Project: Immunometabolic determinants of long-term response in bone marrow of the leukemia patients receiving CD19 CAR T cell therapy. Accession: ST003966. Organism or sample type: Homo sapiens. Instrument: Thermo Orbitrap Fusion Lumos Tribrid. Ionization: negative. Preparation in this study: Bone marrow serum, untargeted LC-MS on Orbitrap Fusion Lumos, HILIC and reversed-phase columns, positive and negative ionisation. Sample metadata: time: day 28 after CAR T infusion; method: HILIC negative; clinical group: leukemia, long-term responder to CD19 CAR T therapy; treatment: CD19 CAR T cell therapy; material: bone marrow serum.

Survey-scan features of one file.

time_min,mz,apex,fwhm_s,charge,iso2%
5.91,255.8222,9.4e5,4,-,-
5.91,255.1351,5.2e5,3,-,-
5.91,158.0823,2.3e5,3,-,-
5.91,116.0099,1.4e5,8,-,-
5.91,130.9962,1.4e5,4,-,-
5.91,219.8454,1.3e5,5,-,-
5.91,221.8425,9.2e4,4,-,-
5.92,166.1325,8.8e5,3,1,-
5.92,151.0071,2.3e5,4,-,-
5.93,116.9285,1.5e6,5,-,-
5.93,70.9460,3.8e5,3,-,-
5.93,89.9696,1.9e5,6,-,-
5.93,447.2756,1.4e5,3,1,-
5.98,289.1211,1.1e6,3,-,-
5.99,70.9460,5.6e5,6,-,-
5.99,591.3547,3.0e5,3,1,8
5.99,578.2471,2.4e5,3,1,-
5.99,498.2899,1.3e5,3,1,-
5.99,290.1194,7.9e4,3,-,-
6.00,129.0194,2.0e5,3,1,-
6.01,89.9697,2.2e5,3,-,-
6.04,296.6170,3.7e5,5,2,-
6.04,197.9732,9.9e4,14,-,-
6.05,142.9729,3.2e5,15,-,-
6.06,140.9758,3.1e5,15,-,-
6.06,89.9696,2.6e5,7,-,-
6.06,195.9761,2.0e5,14,-,-
6.06,74.9401,1.1e5,12,-,-
6.06,70.9460,6.3e5,9,-,-
6.06,72.9431,5.5e5,13,-,-
6.06,193.9791,1.6e5,12,-,-
6.06,123.9493,1.2e5,14,-,-
6.06,125.9463,1.2e5,15,-,-
6.06,144.9699,1.1e5,14,-,-
6.06,108.9198,8.2e4,14,-,-
6.06,106.9227,7.3e4,14,-,-
6.07,87.9726,3.5e5,14,-,-
6.09,121.0444,4.7e5,15,-,-
6.11,73.0297,4.4e5,2,-,-
6.12,75.0087,6.9e5,15,-,-
6.12,129.0557,6.3e5,19,-,-
6.12,296.6171,3.2e5,3,2,-
6.12,156.9123,2.8e5,3,-,-
6.12,151.0708,2.7e5,17,-,-
6.12,132.8679,2.1e5,7,-,-
6.12,121.0777,1.7e5,17,-,-
6.12,134.8654,1.4e5,5,-,-
6.12,112.9225,1.2e5,5,-,-
6.12,241.1195,8.6e4,3,-,-
6.13,260.0631,5.5e5,2,2,-
6.13,345.1015,4.2e5,3,1,-
6.13,222.0772,2.9e5,3,-,-
6.13,115.0400,2.7e5,21,1,-
6.13,113.0244,1.2e5,10,-,-
6.13,162.9824,1.1e5,19,-,-
6.13,152.1168,1.0e5,24,-,-
6.13,122.0840,7.7e4,17,-,-
6.13,88.0040,7.2e4,16,-,-
6.14,162.8391,3.5e5,11,-,-
6.14,145.0618,3.4e5,3,-,-
6.14,206.0953,1.7e5,2,-,-
6.14,208.9346,1.6e5,3,-,-
6.14,210.9310,1.1e5,3,-,-
6.14,299.0805,8.5e4,2,-,-
6.14,363.0293,8.0e4,2,-,-
6.14,156.9446,7.8e4,15,-,-
6.14,337.1673,7.2e4,5,-,-
6.15,160.8421,3.7e5,12,-,-
6.15,443.0818,1.9e5,6,1,-
6.15,170.1187,1.8e5,4,-,-
6.15,619.2903,1.6e5,3,-,-
6.15,385.1507,1.2e5,3,-,-
6.16,128.9992,7.8e5,3,-,-
6.16,225.0260,5.7e5,3,-,-
6.16,223.0290,5.5e5,3,-,-
6.16,130.9963,5.2e5,3,-,-
6.16,112.9892,1.2e5,17,-,-
6.16,319.0559,1.1e5,2,-,-
6.16,164.8362,1.0e5,10,-,-
6.16,597.3053,9.5e4,2,-,-
6.16,408.1667,9.2e4,4,-,-
6.16,509.2397,7.5e4,2,-,-
6.16,132.9934,7.2e4,4,-,-
6.16,227.0231,1.7e5,3,-,-
6.16,96.9697,1.3e5,10,-,-
6.16,181.0004,1.2e5,11,-,-
6.16,324.0596,7.3e4,6,-,-
6.16,167.0462,7.2e4,3,-,-
6.17,411.0555,7.4e5,6,1,10
6.18,356.1755,1.9e5,5,2,-
6.18,219.8455,1.4e5,9,-,-
6.18,113.9943,1.2e5,14,-,-
6.18,221.8425,1.1e5,9,-,-
6.18,367.0655,8.1e4,6,-,-
6.19,92.9280,1.3e6,5,-,-
6.19,255.8222,1.0e6,9,-,-
6.19,257.8192,1.0e6,9,-,-
6.19,259.8161,3.4e5,12,-,-
6.19,595.2900,2.4e5,3,1,-
6.19,258.8190,7.0e4,9,-,-
